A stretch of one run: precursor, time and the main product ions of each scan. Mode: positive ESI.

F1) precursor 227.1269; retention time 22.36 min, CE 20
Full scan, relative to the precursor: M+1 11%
m/z,intensità
54.041,999
59.049,425
69.068,659
126.052,935
179.117,574

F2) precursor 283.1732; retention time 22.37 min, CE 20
m/z,intensità
41.041,375
45.034,648
49.704,70
55.519,101
55.935,203
57.069,999
72.082,460
73.030,421
89.057,258
97.101,242
99.136,70
119.083,375
133.985,351
149.905,312
167.159,70
197.881,234
253.541,70

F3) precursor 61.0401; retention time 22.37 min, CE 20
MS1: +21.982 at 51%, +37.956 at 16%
m/z,intensità
51.045,999

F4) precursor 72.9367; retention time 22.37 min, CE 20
m/z,intensità
41.804,281
55.934,999
63.079,281
72.936,281

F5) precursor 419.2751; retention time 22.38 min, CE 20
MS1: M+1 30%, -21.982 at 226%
m/z,intensità
171.878,196
183.864,299
207.909,111
314.698,77
328.679,77
419.272,999

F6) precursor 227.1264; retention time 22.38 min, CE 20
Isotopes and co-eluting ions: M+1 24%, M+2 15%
m/z,intensità
45.032,999
51.168,166
70.611,166
225.332,166

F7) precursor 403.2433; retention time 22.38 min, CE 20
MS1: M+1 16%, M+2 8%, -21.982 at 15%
m/z,intensità
67.940,180
69.884,180
92.875,180
133.100,679
218.842,899
220.144,919
231.283,180
295.891,719
317.798,180
360.153,799
362.092,699
403.244,999

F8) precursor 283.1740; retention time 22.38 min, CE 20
m/z,intensità
41.038,344
43.017,344
45.035,697
55.054,495
55.070,453
57.069,999
57.081,630
73.064,336
81.069,663
87.044,336
104.927,386
115.565,76
133.086,294
207.022,353
265.261,336
271.585,76

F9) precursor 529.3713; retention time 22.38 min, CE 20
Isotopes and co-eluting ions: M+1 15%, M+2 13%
m/z,intensità
133.087,726
271.909,954
345.694,204
348.890,999
360.209,522
399.978,863
447.937,363
529.378,818

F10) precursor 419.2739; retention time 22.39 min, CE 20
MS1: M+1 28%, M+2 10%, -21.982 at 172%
m/z,intensità
312.296,612
359.217,408
403.242,290
419.279,999

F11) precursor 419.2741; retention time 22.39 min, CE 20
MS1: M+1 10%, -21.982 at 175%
m/z,intensità
61.040,394
91.902,500
106.913,118
120.952,762
209.001,118
333.168,486
358.932,394
372.909,131
379.250,250
419.274,999

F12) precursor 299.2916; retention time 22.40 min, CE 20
m/z,intensità
45.033,999
55.053,300
103.074,125
125.937,549
132.905,225
139.998,112
211.965,312
225.959,275
254.014,500

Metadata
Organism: Homo sapiens
MS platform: Bruker TIMS tof MS
Study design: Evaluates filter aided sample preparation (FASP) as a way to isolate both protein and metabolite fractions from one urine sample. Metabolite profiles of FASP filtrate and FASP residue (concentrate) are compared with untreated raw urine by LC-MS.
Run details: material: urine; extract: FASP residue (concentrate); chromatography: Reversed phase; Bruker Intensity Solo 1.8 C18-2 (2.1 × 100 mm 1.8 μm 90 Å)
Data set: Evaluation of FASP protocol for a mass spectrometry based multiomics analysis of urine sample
